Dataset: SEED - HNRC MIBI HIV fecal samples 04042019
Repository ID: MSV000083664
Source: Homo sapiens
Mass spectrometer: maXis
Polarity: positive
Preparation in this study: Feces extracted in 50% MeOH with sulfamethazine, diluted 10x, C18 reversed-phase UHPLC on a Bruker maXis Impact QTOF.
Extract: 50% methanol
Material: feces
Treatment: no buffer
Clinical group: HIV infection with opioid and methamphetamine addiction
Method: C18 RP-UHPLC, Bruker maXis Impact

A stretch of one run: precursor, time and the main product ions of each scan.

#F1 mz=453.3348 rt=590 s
idx	m/z (Th)	int
1	184.887	46
2	187.036	999
3	188.040	115
4	450.293	124
5	451.289	71
6	453.337	94

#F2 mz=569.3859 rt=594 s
idx	m/z (Th)	int
1	282.283	111
2	283.283	93
3	284.818	38
4	309.322	54
5	310.314	114
6	311.314	181
7	327.343	36
8	328.337	38
9	550.533	63
10	569.384	999

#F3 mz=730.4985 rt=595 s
idx	m/z (Th)	int
1	355.261	10
2	452.277	19
3	474.260	24
4	562.442	13
5	659.505	10
6	668.564	17
7	727.529	18
8	728.007	11
9	728.501	12
10	730.500	999

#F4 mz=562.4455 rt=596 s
idx	m/z (Th)	int
1	264.273	41
2	281.294	64
3	282.281	252
4	299.308	49
5	310.309	199
6	327.338	41
7	559.517	530
8	560.127	45
9	560.520	203
10	562.445	999

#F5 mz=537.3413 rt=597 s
idx	m/z (Th)	int
1	205.195	27
2	223.207	49
3	281.296	29
4	282.279	126
5	283.286	40
6	287.146	30
7	298.237	57
8	299.309	25
9	312.251	56
10	537.339	999

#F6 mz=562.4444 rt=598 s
idx	m/z (Th)	int
1	282.280	68
2	307.257	14
3	310.309	68
4	320.217	63
5	327.331	31
6	334.238	28
7	559.130	26
8	559.518	204
9	560.520	80
10	562.444	999

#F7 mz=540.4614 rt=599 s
idx	m/z (Th)	int
1	121.100	68
2	223.205	52
3	237.225	46
4	281.298	43
5	282.279	183
6	298.236	95
7	312.252	132
8	537.340	999
9	538.343	577
10	538.521	70

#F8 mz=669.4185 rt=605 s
idx	m/z (Th)	int
1	107.086	21
2	321.255	21
3	339.270	27
4	340.270	19
5	355.263	22
6	414.299	74
7	415.305	28
8	666.602	19
9	667.178	22
10	669.419	999

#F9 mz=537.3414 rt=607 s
idx	m/z (Th)	int
1	184.889	22
2	236.236	54
3	254.251	17
4	262.255	43
5	263.255	19
6	264.269	101
7	281.054	15
8	282.281	108
9	283.280	15
10	537.341	999

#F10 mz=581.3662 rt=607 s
idx	m/z (Th)	int
1	90.978	13
2	216.922	13
3	577.461	28
4	578.463	155
5	578.514	120
6	578.656	17
7	579.382	13
8	579.466	41
9	579.510	21
10	581.367	999

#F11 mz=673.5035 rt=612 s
idx	m/z (Th)	int
1	201.166	94
2	229.162	59
3	339.268	130
4	340.279	50
5	414.302	380
6	415.305	145
7	669.416	55
8	670.422	462
9	671.426	184
10	673.503	999

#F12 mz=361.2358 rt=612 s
idx	m/z (Th)	int
1	360.363	93
2	361.149	108
3	361.235	999

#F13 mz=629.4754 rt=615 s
idx	m/z (Th)	int
1	309.250	16
2	355.068	20
3	585.527	42
4	586.541	39
5	626.397	500
6	626.583	21
7	627.401	153
8	627.537	21
9	629.478	999

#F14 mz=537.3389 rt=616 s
idx	m/z (Th)	int
1	256.263	16
2	266.283	26
3	281.046	18
4	281.296	23
5	282.279	93
6	283.283	17
7	284.291	21
8	499.277	24
9	520.512	24
10	537.340	999

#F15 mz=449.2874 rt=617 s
idx	m/z (Th)	int
1	184.888	32
2	187.034	51
3	446.344	210
4	447.345	58
5	449.286	999

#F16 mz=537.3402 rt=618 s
idx	m/z (Th)	int
1	109.098	18
2	281.300	21
3	282.279	105
4	283.287	21
5	284.293	33
6	299.306	29
7	318.791	17
8	425.211	16
9	520.512	29
10	537.340	999

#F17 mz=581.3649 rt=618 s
idx	m/z (Th)	int
1	269.250	12
2	282.281	12
3	300.294	13
4	452.362	206
5	453.369	69
6	578.471	12
7	579.347	14
8	579.490	24
9	581.366	999

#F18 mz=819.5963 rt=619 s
idx	m/z (Th)	int
1	592.523	13
2	653.509	16
3	677.516	20
4	699.493	41
5	700.494	20
6	758.532	47
7	759.536	15
8	816.604	11
9	817.649	11
10	819.597	999

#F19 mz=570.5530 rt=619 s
idx	m/z (Th)	int
1	95.085	165
2	233.226	131
3	266.282	280
4	268.263	136
5	284.295	752
6	298.310	178
7	326.269	372
8	534.523	399
9	552.537	999
10	553.539	376

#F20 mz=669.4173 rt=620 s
idx	m/z (Th)	int
1	158.080	25
2	280.260	25
3	311.297	27
4	414.301	63
5	612.457	203
6	613.465	96
7	667.485	34
8	667.695	39
9	667.787	29
10	669.420	999

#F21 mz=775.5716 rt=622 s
idx	m/z (Th)	int
1	283.263	7
2	370.232	12
3	612.462	92
4	613.466	12
5	714.575	7
6	715.579	7
7	772.542	35
8	773.039	29
9	773.539	25
10	775.570	999

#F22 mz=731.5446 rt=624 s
idx	m/z (Th)	int
1	415.192	6
2	419.254	40
3	420.259	10
4	592.527	6
5	612.454	23
6	675.498	12
7	699.496	10
8	728.537	9
9	729.586	15
10	731.544	999

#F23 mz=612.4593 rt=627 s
idx	m/z (Th)	int
1	195.134	37
2	264.270	34
3	356.215	69
4	370.233	608
5	371.236	100
6	548.510	31
7	609.476	36
8	609.538	33
9	610.517	108
10	612.457	999

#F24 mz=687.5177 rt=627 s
idx	m/z (Th)	int
1	685.396	6
2	685.447	12
3	687.517	999

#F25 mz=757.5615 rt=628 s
idx	m/z (Th)	int
1	413.202	13
2	419.253	89
3	420.258	12
4	590.473	14
5	699.499	21
6	700.503	11
7	701.506	30
8	702.508	16
9	755.561	12
10	757.560	999

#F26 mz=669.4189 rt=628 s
idx	m/z (Th)	int
1	311.292	23
2	323.274	35
3	416.316	61
4	417.317	25
5	610.515	25
6	612.460	101
7	613.462	23
8	667.454	110
9	667.788	146
10	669.418	999

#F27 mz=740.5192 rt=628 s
idx	m/z (Th)	int
1	397.268	111
2	419.253	599
3	420.259	201
4	460.280	217
5	679.528	247
6	701.509	410
7	702.512	266
8	737.551	181
9	738.559	126
10	740.521	999

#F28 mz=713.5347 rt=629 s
idx	m/z (Th)	int
1	309.262	14
2	337.245	11
3	412.287	11
4	548.505	8
5	673.478	22
6	674.482	34
7	675.489	26
8	676.496	10
9	711.532	11
10	713.534	999

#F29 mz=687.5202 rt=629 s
idx	m/z (Th)	int
1	309.281	40
2	414.300	24
3	629.456	31
4	630.454	27
5	684.604	24
6	685.441	88
7	685.553	122
8	687.518	999

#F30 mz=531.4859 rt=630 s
idx	m/z (Th)	int
1	361.798	26
2	531.485	999
